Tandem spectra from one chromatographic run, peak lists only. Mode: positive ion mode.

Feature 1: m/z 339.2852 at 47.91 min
MZ: 93.069 | intensity: 3; MZ: 95.084 | intensity: 15; MZ: 97.100 | intensity: 11;
MZ: 107.084 | intensity: 4; MZ: 109.100 | intensity: 10; MZ: 111.115 | intensity: 5;
MZ: 121.100 | intensity: 11; MZ: 123.115 | intensity: 4; MZ: 135.115 | intensity: 11;
MZ: 149.130 | intensity: 7; MZ: 163.146 | intensity: 4; MZ: 247.238 | intensity: 4;
MZ: 265.249 | intensity: 6; MZ: 339.285 | intensity: 100

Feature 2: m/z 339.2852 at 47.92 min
MZ: 81.105 | intensity: 11; MZ: 95.022 | intensity: 12; MZ: 97.124 | intensity: 9;
MZ: 109.072 | intensity: 10; MZ: 121.028 | intensity: 15; MZ: 123.094 | intensity: 8;
MZ: 135.056 | intensity: 21; MZ: 149.044 | intensity: 18; MZ: 151.177 | intensity: 9;
MZ: 163.073 | intensity: 14; MZ: 247.203 | intensity: 49; MZ: 265.233 | intensity: 100;
MZ: 321.268 | intensity: 14; MZ: 322.315 | intensity: 11

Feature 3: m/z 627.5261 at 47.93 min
MZ: 91.053 | intensity: 23; MZ: 93.069 | intensity: 79; MZ: 95.084 | intensity: 100;
MZ: 97.100 | intensity: 36; MZ: 105.068 | intensity: 21; MZ: 107.084 | intensity: 65;
MZ: 109.100 | intensity: 55; MZ: 119.084 | intensity: 21; MZ: 121.099 | intensity: 82;
MZ: 123.115 | intensity: 22; MZ: 133.099 | intensity: 15; MZ: 135.115 | intensity: 52;
MZ: 149.130 | intensity: 25; MZ: 163.146 | intensity: 31

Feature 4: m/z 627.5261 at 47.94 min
MZ: 163.145 | intensity: 13; MZ: 173.104 | intensity: 11; MZ: 175.119 | intensity: 8;
MZ: 261.213 | intensity: 10; MZ: 265.195 | intensity: 27; MZ: 271.209 | intensity: 17;
MZ: 289.317 | intensity: 25; MZ: 321.275 | intensity: 16; MZ: 339.300 | intensity: 15;
MZ: 341.293 | intensity: 13; MZ: 345.307 | intensity: 100; MZ: 535.493 | intensity: 9;
MZ: 553.696 | intensity: 11; MZ: 609.505 | intensity: 10

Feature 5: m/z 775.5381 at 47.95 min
MZ: 184.029 | intensity: 100; MZ: 188.050 | intensity: 6; MZ: 208.041 | intensity: 9;
MZ: 239.029 | intensity: 9; MZ: 391.053 | intensity: 7; MZ: 431.301 | intensity: 11;
MZ: 533.081 | intensity: 11; MZ: 548.633 | intensity: 7; MZ: 631.889 | intensity: 10;
MZ: 677.771 | intensity: 5; MZ: 716.561 | intensity: 24; MZ: 717.542 | intensity: 7;
MZ: 718.347 | intensity: 6; MZ: 757.537 | intensity: 27

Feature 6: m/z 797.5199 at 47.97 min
MZ: 120.964 | intensity: 33; MZ: 184.071 | intensity: 15; MZ: 195.000 | intensity: 5;
MZ: 339.284 | intensity: 100; MZ: 361.266 | intensity: 14; MZ: 441.232 | intensity: 3;
MZ: 459.242 | intensity: 75

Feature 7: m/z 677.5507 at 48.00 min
MZ: 183.985 | intensity: 100; MZ: 483.505 | intensity: 4; MZ: 617.349 | intensity: 3;
MZ: 619.793 | intensity: 2; MZ: 647.420 | intensity: 4; MZ: 659.579 | intensity: 10;
MZ: 660.448 | intensity: 2

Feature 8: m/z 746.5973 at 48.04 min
MZ: 184.019 | intensity: 100; MZ: 547.493 | intensity: 7; MZ: 623.763 | intensity: 3;
MZ: 636.361 | intensity: 2; MZ: 686.479 | intensity: 2; MZ: 703.571 | intensity: 4;
MZ: 728.611 | intensity: 7; MZ: 729.669 | intensity: 9

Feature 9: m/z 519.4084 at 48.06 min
MZ: 264.205 | intensity: 8; MZ: 367.206 | intensity: 9; MZ: 387.362 | intensity: 15;
MZ: 433.776 | intensity: 11; MZ: 441.154 | intensity: 8; MZ: 459.321 | intensity: 16;
MZ: 461.278 | intensity: 10; MZ: 462.203 | intensity: 7; MZ: 469.241 | intensity: 7;
MZ: 501.427 | intensity: 100; MZ: 502.414 | intensity: 10; MZ: 504.100 | intensity: 12;
MZ: 510.757 | intensity: 16; MZ: 512.185 | intensity: 7

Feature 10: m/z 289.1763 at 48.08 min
MZ: 106.138 | intensity: 23; MZ: 135.173 | intensity: 6; MZ: 186.043 | intensity: 8;
MZ: 215.098 | intensity: 12; MZ: 220.992 | intensity: 6; MZ: 229.211 | intensity: 15;
MZ: 231.252 | intensity: 10; MZ: 243.201 | intensity: 10; MZ: 246.167 | intensity: 9;
MZ: 247.267 | intensity: 5; MZ: 253.290 | intensity: 20; MZ: 254.266 | intensity: 5;
MZ: 261.238 | intensity: 7; MZ: 271.272 | intensity: 100

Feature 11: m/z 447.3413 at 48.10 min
MZ: 99.093 | intensity: 7; MZ: 141.127 | intensity: 49; MZ: 148.979 | intensity: 6;
MZ: 288.000 | intensity: 3; MZ: 289.144 | intensity: 100; MZ: 307.172 | intensity: 18

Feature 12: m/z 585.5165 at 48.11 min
MZ: 91.053 | intensity: 19; MZ: 93.069 | intensity: 16; MZ: 95.084 | intensity: 25;
MZ: 105.069 | intensity: 20; MZ: 119.084 | intensity: 25; MZ: 133.099 | intensity: 20;
MZ: 203.176 | intensity: 16; MZ: 237.076 | intensity: 100; MZ: 238.076 | intensity: 70;
MZ: 239.072 | intensity: 81; MZ: 240.073 | intensity: 30; MZ: 269.223 | intensity: 18;
MZ: 287.233 | intensity: 17; MZ: 585.518 | intensity: 33

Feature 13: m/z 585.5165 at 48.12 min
MZ: 171.053 | intensity: 11; MZ: 203.162 | intensity: 27; MZ: 225.249 | intensity: 10;
MZ: 237.021 | intensity: 8; MZ: 241.186 | intensity: 8; MZ: 263.257 | intensity: 9;
MZ: 269.141 | intensity: 100; MZ: 271.151 | intensity: 15; MZ: 281.193 | intensity: 25;
MZ: 287.159 | intensity: 23; MZ: 299.258 | intensity: 11; MZ: 343.315 | intensity: 9;
MZ: 353.356 | intensity: 11; MZ: 536.166 | intensity: 65

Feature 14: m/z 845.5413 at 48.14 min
MZ: 95.084 | intensity: 6; MZ: 120.965 | intensity: 49; MZ: 124.035 | intensity: 17;
MZ: 184.071 | intensity: 100; MZ: 219.170 | intensity: 8; MZ: 222.010 | intensity: 95;
MZ: 252.264 | intensity: 8; MZ: 253.270 | intensity: 7; MZ: 264.265 | intensity: 44;
MZ: 265.268 | intensity: 31; MZ: 266.272 | intensity: 13; MZ: 299.103 | intensity: 10;
MZ: 410.108 | intensity: 40; MZ: 628.269 | intensity: 17

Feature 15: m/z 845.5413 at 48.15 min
MZ: 184.069 | intensity: 33; MZ: 221.981 | intensity: 66; MZ: 502.521 | intensity: 27;
MZ: 504.759 | intensity: 41; MZ: 520.460 | intensity: 27; MZ: 522.576 | intensity: 36;
MZ: 586.567 | intensity: 79; MZ: 625.501 | intensity: 24; MZ: 628.370 | intensity: 55;
MZ: 647.578 | intensity: 78; MZ: 661.584 | intensity: 100; MZ: 745.700 | intensity: 80;
MZ: 787.728 | intensity: 58; MZ: 828.595 | intensity: 64

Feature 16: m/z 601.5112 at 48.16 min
MZ: 93.069 | intensity: 37; MZ: 95.084 | intensity: 99; MZ: 97.064 | intensity: 18;
MZ: 97.100 | intensity: 38; MZ: 107.084 | intensity: 36; MZ: 109.100 | intensity: 74;
MZ: 121.099 | intensity: 61; MZ: 123.115 | intensity: 35; MZ: 133.099 | intensity: 20;
MZ: 135.115 | intensity: 41; MZ: 149.130 | intensity: 18; MZ: 313.269 | intensity: 48;
MZ: 339.284 | intensity: 40; MZ: 601.510 | intensity: 100

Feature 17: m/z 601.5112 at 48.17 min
MZ: 135.008 | intensity: 7; MZ: 175.129 | intensity: 7; MZ: 215.271 | intensity: 8;
MZ: 265.268 | intensity: 13; MZ: 311.258 | intensity: 10; MZ: 313.307 | intensity: 100;
MZ: 319.353 | intensity: 14; MZ: 337.335 | intensity: 8; MZ: 339.318 | intensity: 92;
MZ: 339.957 | intensity: 6; MZ: 341.279 | intensity: 11; MZ: 345.192 | intensity: 19;
MZ: 582.875 | intensity: 6; MZ: 583.562 | intensity: 9

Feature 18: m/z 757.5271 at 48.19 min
MZ: 95.084 | intensity: 4; MZ: 98.983 | intensity: 3; MZ: 146.980 | intensity: 4;
MZ: 149.043 | intensity: 5; MZ: 155.008 | intensity: 22; MZ: 184.071 | intensity: 100;
MZ: 185.074 | intensity: 15; MZ: 247.238 | intensity: 4; MZ: 265.249 | intensity: 8;
MZ: 281.046 | intensity: 5; MZ: 299.057 | intensity: 6; MZ: 339.284 | intensity: 43;
MZ: 355.064 | intensity: 3; MZ: 359.024 | intensity: 4

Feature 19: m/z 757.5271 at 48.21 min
MZ: 184.015 | intensity: 35; MZ: 339.284 | intensity: 87; MZ: 419.273 | intensity: 23;
MZ: 519.277 | intensity: 8; MZ: 520.450 | intensity: 9; MZ: 538.922 | intensity: 7;
MZ: 607.354 | intensity: 7; MZ: 683.512 | intensity: 22; MZ: 697.585 | intensity: 60;
MZ: 698.719 | intensity: 12; MZ: 699.502 | intensity: 12; MZ: 701.464 | intensity: 13;
MZ: 738.744 | intensity: 17; MZ: 739.624 | intensity: 100

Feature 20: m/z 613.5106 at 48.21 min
MZ: 91.053 | intensity: 22; MZ: 93.069 | intensity: 15; MZ: 95.084 | intensity: 37;
MZ: 97.100 | intensity: 11; MZ: 105.069 | intensity: 17; MZ: 109.100 | intensity: 26;
MZ: 119.084 | intensity: 24; MZ: 121.100 | intensity: 11; MZ: 123.115 | intensity: 13;
MZ: 133.099 | intensity: 15; MZ: 203.176 | intensity: 20; MZ: 327.285 | intensity: 100;
MZ: 381.295 | intensity: 11; MZ: 613.510 | intensity: 32

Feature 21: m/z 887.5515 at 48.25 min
MZ: 124.998 | intensity: 5; MZ: 184.071 | intensity: 100; MZ: 185.074 | intensity: 12;
MZ: 284.764 | intensity: 2; MZ: 293.841 | intensity: 2; MZ: 345.274 | intensity: 2;
MZ: 627.520 | intensity: 9; MZ: 656.258 | intensity: 3; MZ: 715.074 | intensity: 2

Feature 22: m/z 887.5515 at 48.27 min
MZ: 184.116 | intensity: 19; MZ: 443.279 | intensity: 10; MZ: 521.526 | intensity: 11;
MZ: 627.616 | intensity: 100; MZ: 632.524 | intensity: 15; MZ: 658.454 | intensity: 44;
MZ: 659.636 | intensity: 26; MZ: 704.821 | intensity: 15; MZ: 729.343 | intensity: 19;
MZ: 751.606 | intensity: 10; MZ: 827.741 | intensity: 18; MZ: 831.472 | intensity: 12;
MZ: 852.914 | intensity: 13; MZ: 869.655 | intensity: 88

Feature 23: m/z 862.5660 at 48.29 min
MZ: 219.223 | intensity: 20; MZ: 238.026 | intensity: 33; MZ: 505.253 | intensity: 16;
MZ: 506.456 | intensity: 15; MZ: 523.203 | intensity: 24; MZ: 580.493 | intensity: 19;
MZ: 663.591 | intensity: 31; MZ: 677.743 | intensity: 60; MZ: 746.645 | intensity: 27;
MZ: 771.734 | intensity: 47; MZ: 775.701 | intensity: 82; MZ: 781.815 | intensity: 22;
MZ: 844.504 | intensity: 100; MZ: 845.913 | intensity: 27

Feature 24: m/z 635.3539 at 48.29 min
MZ: 149.034 | intensity: 1; MZ: 161.094 | intensity: 3; MZ: 187.049 | intensity: 2;
MZ: 225.064 | intensity: 15; MZ: 243.111 | intensity: 12; MZ: 253.095 | intensity: 15;
MZ: 281.126 | intensity: 3; MZ: 299.172 | intensity: 2; MZ: 309.157 | intensity: 2;
MZ: 337.188 | intensity: 8; MZ: 365.218 | intensity: 2; MZ: 429.189 | intensity: 24;
MZ: 579.292 | intensity: 2; MZ: 635.353 | intensity: 100

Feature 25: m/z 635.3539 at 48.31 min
MZ: 161.129 | intensity: 5; MZ: 187.102 | intensity: 4; MZ: 189.145 | intensity: 2;
MZ: 207.096 | intensity: 2; MZ: 225.053 | intensity: 14; MZ: 243.202 | intensity: 10;
MZ: 253.120 | intensity: 21; MZ: 281.218 | intensity: 5; MZ: 299.217 | intensity: 2;
MZ: 309.262 | intensity: 3; MZ: 337.274 | intensity: 13; MZ: 365.257 | intensity: 3;
MZ: 429.212 | intensity: 100; MZ: 579.413 | intensity: 23

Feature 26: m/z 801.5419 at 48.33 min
MZ: 351.404 | intensity: 24; MZ: 460.303 | intensity: 24; MZ: 461.298 | intensity: 49;
MZ: 463.328 | intensity: 23; MZ: 488.469 | intensity: 23; MZ: 533.464 | intensity: 39;
MZ: 618.538 | intensity: 55; MZ: 663.394 | intensity: 30; MZ: 669.464 | intensity: 32;
MZ: 741.487 | intensity: 24; MZ: 742.727 | intensity: 24; MZ: 756.741 | intensity: 28;
MZ: 783.792 | intensity: 100; MZ: 784.592 | intensity: 32

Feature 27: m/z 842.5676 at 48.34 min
MZ: 184.015 | intensity: 99; MZ: 283.138 | intensity: 21; MZ: 518.672 | intensity: 41;
MZ: 561.694 | intensity: 21; MZ: 578.278 | intensity: 85; MZ: 657.553 | intensity: 66;
MZ: 660.285 | intensity: 23; MZ: 722.791 | intensity: 30; MZ: 755.653 | intensity: 82;
MZ: 768.528 | intensity: 81; MZ: 782.609 | intensity: 42; MZ: 783.774 | intensity: 100;
MZ: 824.723 | intensity: 52; MZ: 825.743 | intensity: 23

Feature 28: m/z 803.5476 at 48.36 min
MZ: 183.995 | intensity: 100; MZ: 184.993 | intensity: 29; MZ: 451.362 | intensity: 10;
MZ: 547.223 | intensity: 13; MZ: 585.418 | intensity: 13; MZ: 618.791 | intensity: 27;
MZ: 619.392 | intensity: 10; MZ: 645.844 | intensity: 14; MZ: 674.473 | intensity: 14;
MZ: 716.652 | intensity: 9; MZ: 743.630 | intensity: 23; MZ: 744.740 | intensity: 42;
MZ: 785.720 | intensity: 70; MZ: 786.400 | intensity: 22

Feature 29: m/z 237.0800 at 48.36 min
MZ: 116.966 | intensity: 100; MZ: 134.977 | intensity: 11; MZ: 152.987 | intensity: 3;
MZ: 195.033 | intensity: 86; MZ: 237.079 | intensity: 4

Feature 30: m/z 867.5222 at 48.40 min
MZ: 282.970 | intensity: 37; MZ: 401.279 | intensity: 2; MZ: 585.553 | intensity: 100;
MZ: 607.548 | intensity: 81; MZ: 625.539 | intensity: 14

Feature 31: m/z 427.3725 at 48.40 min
MZ: 95.084 | intensity: 4; MZ: 101.058 | intensity: 57; MZ: 111.043 | intensity: 100;
MZ: 111.115 | intensity: 4; MZ: 121.099 | intensity: 15; MZ: 129.053 | intensity: 56;
MZ: 139.110 | intensity: 33; MZ: 147.063 | intensity: 4; MZ: 156.136 | intensity: 5;
MZ: 185.114 | intensity: 73; MZ: 203.125 | intensity: 46; MZ: 269.208 | intensity: 4;
MZ: 312.291 | intensity: 3; MZ: 324.320 | intensity: 4

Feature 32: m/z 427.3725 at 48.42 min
MZ: 110.993 | intensity: 3; MZ: 128.982 | intensity: 13; MZ: 141.163 | intensity: 3;
MZ: 185.045 | intensity: 26; MZ: 203.164 | intensity: 6; MZ: 269.157 | intensity: 100;
MZ: 287.147 | intensity: 27; MZ: 297.158 | intensity: 15; MZ: 315.216 | intensity: 58;
MZ: 367.201 | intensity: 3; MZ: 409.405 | intensity: 10; MZ: 410.407 | intensity: 5

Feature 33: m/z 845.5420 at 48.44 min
MZ: 503.491 | intensity: 6; MZ: 504.567 | intensity: 6; MZ: 505.415 | intensity: 16;
MZ: 521.674 | intensity: 15; MZ: 559.333 | intensity: 7; MZ: 563.651 | intensity: 32;
MZ: 585.644 | intensity: 100; MZ: 628.325 | intensity: 5; MZ: 660.631 | intensity: 18;
MZ: 785.814 | intensity: 16; MZ: 786.693 | intensity: 11; MZ: 803.567 | intensity: 7;
MZ: 827.693 | intensity: 14; MZ: 830.125 | intensity: 6

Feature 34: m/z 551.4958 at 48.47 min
MZ: 95.084 | intensity: 65; MZ: 97.100 | intensity: 23; MZ: 109.100 | intensity: 48;
MZ: 111.115 | intensity: 7; MZ: 123.115 | intensity: 29; MZ: 125.130 | intensity: 4;
MZ: 137.131 | intensity: 14; MZ: 151.146 | intensity: 6; MZ: 221.223 | intensity: 7;
MZ: 239.233 | intensity: 29; MZ: 383.137 | intensity: 6; MZ: 439.197 | intensity: 13;
MZ: 495.260 | intensity: 5; MZ: 551.495 | intensity: 100

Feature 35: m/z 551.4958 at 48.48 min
MZ: 123.048 | intensity: 6; MZ: 137.110 | intensity: 7; MZ: 239.181 | intensity: 74;
MZ: 439.346 | intensity: 20; MZ: 440.428 | intensity: 5; MZ: 469.380 | intensity: 15;
MZ: 491.226 | intensity: 14; MZ: 492.377 | intensity: 5; MZ: 493.305 | intensity: 5;
MZ: 494.283 | intensity: 5; MZ: 495.249 | intensity: 100; MZ: 496.378 | intensity: 8;
MZ: 533.313 | intensity: 40; MZ: 534.405 | intensity: 16

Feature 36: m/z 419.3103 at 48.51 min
MZ: 95.085 | intensity: 3; MZ: 117.068 | intensity: 5; MZ: 120.908 | intensity: 3;
MZ: 123.115 | intensity: 4; MZ: 135.079 | intensity: 6; MZ: 149.021 | intensity: 100;
MZ: 156.178 | intensity: 3; MZ: 174.106 | intensity: 4; MZ: 199.145 | intensity: 3;
MZ: 240.751 | intensity: 4; MZ: 250.142 | intensity: 4; MZ: 337.205 | intensity: 4;
MZ: 383.210 | intensity: 4; MZ: 401.238 | intensity: 5

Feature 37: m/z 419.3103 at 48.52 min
MZ: 127.088 | intensity: 50; MZ: 148.991 | intensity: 16; MZ: 261.230 | intensity: 3;
MZ: 265.321 | intensity: 2; MZ: 275.097 | intensity: 100; MZ: 289.035 | intensity: 3;
MZ: 293.291 | intensity: 38; MZ: 303.254 | intensity: 2; MZ: 359.132 | intensity: 2;
MZ: 361.351 | intensity: 5; MZ: 363.360 | intensity: 3; MZ: 377.057 | intensity: 2;
MZ: 401.406 | intensity: 17; MZ: 402.188 | intensity: 6

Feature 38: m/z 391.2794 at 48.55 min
MZ: 148.996 | intensity: 40; MZ: 159.112 | intensity: 7; MZ: 166.949 | intensity: 9;
MZ: 233.114 | intensity: 6; MZ: 261.217 | intensity: 11; MZ: 278.308 | intensity: 7;
MZ: 279.141 | intensity: 100; MZ: 293.106 | intensity: 5; MZ: 306.201 | intensity: 6;
MZ: 331.292 | intensity: 7; MZ: 335.337 | intensity: 9; MZ: 355.161 | intensity: 6;
MZ: 373.249 | intensity: 37; MZ: 374.354 | intensity: 5

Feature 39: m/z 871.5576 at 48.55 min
MZ: 120.964 | intensity: 4; MZ: 135.114 | intensity: 4; MZ: 184.070 | intensity: 61;
MZ: 261.035 | intensity: 4; MZ: 283.015 | intensity: 100; MZ: 313.246 | intensity: 7;
MZ: 367.313 | intensity: 6; MZ: 385.273 | intensity: 6; MZ: 407.254 | intensity: 7;
MZ: 505.228 | intensity: 6; MZ: 519.136 | intensity: 4; MZ: 589.508 | intensity: 11;
MZ: 611.536 | intensity: 13; MZ: 770.320 | intensity: 4

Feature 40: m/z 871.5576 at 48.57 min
MZ: 282.974 | intensity: 45; MZ: 485.673 | intensity: 7; MZ: 505.341 | intensity: 27;
MZ: 515.242 | intensity: 8; MZ: 589.784 | intensity: 27; MZ: 611.647 | intensity: 100;
MZ: 812.647 | intensity: 6; MZ: 853.500 | intensity: 20

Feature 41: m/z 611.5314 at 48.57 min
MZ: 93.068 | intensity: 10; MZ: 95.084 | intensity: 26; MZ: 97.100 | intensity: 100;
MZ: 107.084 | intensity: 12; MZ: 109.100 | intensity: 16; MZ: 111.115 | intensity: 42;
MZ: 121.100 | intensity: 13; MZ: 123.115 | intensity: 9; MZ: 135.115 | intensity: 11;
MZ: 221.081 | intensity: 13; MZ: 285.005 | intensity: 16; MZ: 286.005 | intensity: 9;
MZ: 355.065 | intensity: 29; MZ: 356.066 | intensity: 42

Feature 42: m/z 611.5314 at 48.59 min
MZ: 157.063 | intensity: 9; MZ: 177.168 | intensity: 10; MZ: 203.192 | intensity: 12;
MZ: 213.211 | intensity: 17; MZ: 225.084 | intensity: 9; MZ: 269.288 | intensity: 38;
MZ: 281.280 | intensity: 35; MZ: 282.116 | intensity: 9; MZ: 289.315 | intensity: 25;
MZ: 307.299 | intensity: 76; MZ: 355.097 | intensity: 100; MZ: 356.064 | intensity: 97;
MZ: 379.381 | intensity: 21; MZ: 593.310 | intensity: 18

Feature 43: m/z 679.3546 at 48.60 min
MZ: 152.187 | intensity: 10; MZ: 184.102 | intensity: 100; MZ: 309.216 | intensity: 13;
MZ: 505.388 | intensity: 8; MZ: 514.529 | intensity: 9; MZ: 567.344 | intensity: 11;
MZ: 582.547 | intensity: 13; MZ: 586.409 | intensity: 8; MZ: 618.236 | intensity: 10;
MZ: 620.834 | intensity: 13; MZ: 623.708 | intensity: 10; MZ: 661.019 | intensity: 25;
MZ: 661.662 | intensity: 12; MZ: 662.555 | intensity: 25

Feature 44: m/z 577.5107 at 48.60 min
MZ: 93.069 | intensity: 11; MZ: 95.084 | intensity: 100; MZ: 97.100 | intensity: 37;
MZ: 107.084 | intensity: 10; MZ: 109.100 | intensity: 65; MZ: 111.115 | intensity: 12;
MZ: 121.100 | intensity: 29; MZ: 123.115 | intensity: 29; MZ: 135.115 | intensity: 24;
MZ: 137.131 | intensity: 11; MZ: 149.130 | intensity: 12; MZ: 247.238 | intensity: 7;
MZ: 265.249 | intensity: 10; MZ: 577.510 | intensity: 20

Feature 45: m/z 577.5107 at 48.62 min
MZ: 149.120 | intensity: 7; MZ: 151.192 | intensity: 8; MZ: 163.140 | intensity: 6;
MZ: 221.218 | intensity: 7; MZ: 239.146 | intensity: 46; MZ: 247.144 | intensity: 17;
MZ: 265.204 | intensity: 100; MZ: 303.269 | intensity: 6; MZ: 321.264 | intensity: 37;
MZ: 503.542 | intensity: 24; MZ: 521.475 | intensity: 8; MZ: 559.539 | intensity: 13;
MZ: 560.513 | intensity: 13; MZ: 568.668 | intensity: 7

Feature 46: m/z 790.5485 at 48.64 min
MZ: 184.045 | intensity: 34; MZ: 488.138 | intensity: 7; MZ: 583.440 | intensity: 9;
MZ: 584.124 | intensity: 100; MZ: 585.129 | intensity: 26; MZ: 591.539 | intensity: 9;
MZ: 605.654 | intensity: 45; MZ: 607.563 | intensity: 4; MZ: 638.565 | intensity: 5;
MZ: 649.646 | intensity: 18; MZ: 731.628 | intensity: 51; MZ: 758.089 | intensity: 5;
MZ: 772.640 | intensity: 40; MZ: 773.618 | intensity: 15

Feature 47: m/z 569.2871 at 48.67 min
MZ: 401.101 | intensity: 18; MZ: 457.163 | intensity: 100; MZ: 513.225 | intensity: 14

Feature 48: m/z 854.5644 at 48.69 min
MZ: 184.066 | intensity: 15; MZ: 572.376 | intensity: 5; MZ: 669.592 | intensity: 11;
MZ: 754.558 | intensity: 7; MZ: 761.237 | intensity: 8; MZ: 767.505 | intensity: 100;
MZ: 768.580 | intensity: 7; MZ: 769.398 | intensity: 8; MZ: 794.904 | intensity: 9;
MZ: 795.754 | intensity: 53; MZ: 796.722 | intensity: 6; MZ: 836.827 | intensity: 18;
MZ: 837.547 | intensity: 8; MZ: 838.224 | intensity: 10

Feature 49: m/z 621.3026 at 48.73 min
MZ: 159.078 | intensity: 4; MZ: 213.161 | intensity: 3; MZ: 215.140 | intensity: 9;
MZ: 223.048 | intensity: 10; MZ: 243.171 | intensity: 3; MZ: 271.202 | intensity: 19;
MZ: 279.110 | intensity: 15; MZ: 335.172 | intensity: 13; MZ: 377.087 | intensity: 3;
MZ: 433.148 | intensity: 26; MZ: 453.116 | intensity: 10; MZ: 509.177 | intensity: 22;
MZ: 565.238 | intensity: 7; MZ: 621.300 | intensity: 100

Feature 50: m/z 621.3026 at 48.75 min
MZ: 185.136 | intensity: 3; MZ: 215.182 | intensity: 3; MZ: 231.095 | intensity: 3;
MZ: 241.246 | intensity: 4; MZ: 271.230 | intensity: 12; MZ: 279.146 | intensity: 6;
MZ: 327.322 | intensity: 3; MZ: 335.230 | intensity: 11; MZ: 377.018 | intensity: 7;
MZ: 433.204 | intensity: 32; MZ: 453.197 | intensity: 4; MZ: 509.313 | intensity: 36;
MZ: 565.274 | intensity: 100; MZ: 603.219 | intensity: 3

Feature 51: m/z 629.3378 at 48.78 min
MZ: 175.129 | intensity: 32; MZ: 199.148 | intensity: 28; MZ: 230.257 | intensity: 33;
MZ: 289.334 | intensity: 29; MZ: 339.283 | intensity: 33; MZ: 340.313 | intensity: 100;
MZ: 341.405 | intensity: 52; MZ: 345.282 | intensity: 64; MZ: 377.199 | intensity: 58;
MZ: 568.121 | intensity: 30; MZ: 569.498 | intensity: 40; MZ: 571.423 | intensity: 27;
MZ: 587.073 | intensity: 38; MZ: 612.126 | intensity: 52

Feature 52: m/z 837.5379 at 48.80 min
MZ: 411.349 | intensity: 13; MZ: 433.467 | intensity: 8; MZ: 499.366 | intensity: 8;
MZ: 614.739 | intensity: 12; MZ: 631.980 | intensity: 9; MZ: 652.636 | intensity: 30;
MZ: 718.129 | intensity: 10; MZ: 750.754 | intensity: 13; MZ: 752.695 | intensity: 75;
MZ: 763.625 | intensity: 25; MZ: 777.604 | intensity: 13; MZ: 778.726 | intensity: 100;
MZ: 819.641 | intensity: 58; MZ: 820.650 | intensity: 19

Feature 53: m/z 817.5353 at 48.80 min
MZ: 163.109 | intensity: 4; MZ: 184.071 | intensity: 100; MZ: 185.075 | intensity: 13;
MZ: 186.074 | intensity: 5; MZ: 215.161 | intensity: 3; MZ: 219.171 | intensity: 60;
MZ: 272.865 | intensity: 4; MZ: 336.186 | intensity: 4; MZ: 459.141 | intensity: 3;
MZ: 463.184 | intensity: 4; MZ: 517.200 | intensity: 4; MZ: 598.600 | intensity: 3;
MZ: 671.519 | intensity: 4; MZ: 812.197 | intensity: 3

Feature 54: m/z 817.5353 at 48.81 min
MZ: 219.241 | intensity: 21; MZ: 455.342 | intensity: 16; MZ: 470.380 | intensity: 14;
MZ: 582.668 | intensity: 18; MZ: 632.530 | intensity: 37; MZ: 688.597 | intensity: 44;
MZ: 689.443 | intensity: 22; MZ: 757.507 | intensity: 14; MZ: 758.739 | intensity: 100;
MZ: 759.824 | intensity: 13; MZ: 772.755 | intensity: 15; MZ: 789.347 | intensity: 21;
MZ: 799.780 | intensity: 51; MZ: 800.813 | intensity: 25

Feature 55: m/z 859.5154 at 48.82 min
MZ: 95.084 | intensity: 6; MZ: 97.100 | intensity: 2; MZ: 109.100 | intensity: 3;
MZ: 184.071 | intensity: 11; MZ: 203.050 | intensity: 5; MZ: 265.005 | intensity: 7;
MZ: 265.249 | intensity: 2; MZ: 283.015 | intensity: 100; MZ: 577.511 | intensity: 12

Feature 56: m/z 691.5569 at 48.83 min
MZ: 124.998 | intensity: 3; MZ: 184.071 | intensity: 100; MZ: 185.074 | intensity: 27;
MZ: 186.075 | intensity: 12

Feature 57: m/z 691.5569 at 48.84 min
MZ: 183.977 | intensity: 100; MZ: 185.035 | intensity: 33; MZ: 185.943 | intensity: 14;
MZ: 387.237 | intensity: 6; MZ: 443.363 | intensity: 4; MZ: 567.329 | intensity: 6;
MZ: 575.534 | intensity: 6; MZ: 598.360 | intensity: 5; MZ: 607.556 | intensity: 7;
MZ: 631.597 | intensity: 12; MZ: 655.849 | intensity: 5; MZ: 672.661 | intensity: 4;
MZ: 673.654 | intensity: 35; MZ: 674.678 | intensity: 8

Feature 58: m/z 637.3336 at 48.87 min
MZ: 281.130 | intensity: 2; MZ: 311.098 | intensity: 5; MZ: 337.221 | intensity: 4;
MZ: 353.178 | intensity: 4; MZ: 367.205 | intensity: 12; MZ: 375.115 | intensity: 42;
MZ: 385.229 | intensity: 4; MZ: 417.198 | intensity: 4; MZ: 431.180 | intensity: 100;
MZ: 581.285 | intensity: 9

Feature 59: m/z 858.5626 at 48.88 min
MZ: 184.019 | intensity: 100; MZ: 283.040 | intensity: 44; MZ: 503.300 | intensity: 10;
MZ: 576.305 | intensity: 10; MZ: 577.702 | intensity: 20; MZ: 599.377 | intensity: 15;
MZ: 620.360 | intensity: 9; MZ: 655.721 | intensity: 8; MZ: 673.599 | intensity: 31;
MZ: 713.758 | intensity: 7; MZ: 771.636 | intensity: 22; MZ: 799.542 | intensity: 9;
MZ: 840.646 | intensity: 18; MZ: 841.781 | intensity: 20

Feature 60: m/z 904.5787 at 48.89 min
MZ: 181.834 | intensity: 4; MZ: 184.071 | intensity: 100; MZ: 286.986 | intensity: 18;
MZ: 308.968 | intensity: 7; MZ: 450.453 | intensity: 4; MZ: 459.099 | intensity: 4;
MZ: 463.224 | intensity: 5; MZ: 545.872 | intensity: 4; MZ: 585.836 | intensity: 5;
MZ: 687.826 | intensity: 4; MZ: 819.497 | intensity: 21

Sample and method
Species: Homo sapiens
Mass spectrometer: LTQ Orbitrap Velos
Study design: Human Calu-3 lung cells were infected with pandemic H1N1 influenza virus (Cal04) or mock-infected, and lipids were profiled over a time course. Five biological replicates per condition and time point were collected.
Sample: material: cultured lung cells, lipid extract; time: 0 h; treatment: pandemic H1N1 influenza virus (Cal04); extract: MPLEx chloroform/methanol, organic phase (lipids); method: lipidomics LC-MS/MS, positive mode, C18 column, LTQ Orbitrap Velos; strain: Calu-3
Project: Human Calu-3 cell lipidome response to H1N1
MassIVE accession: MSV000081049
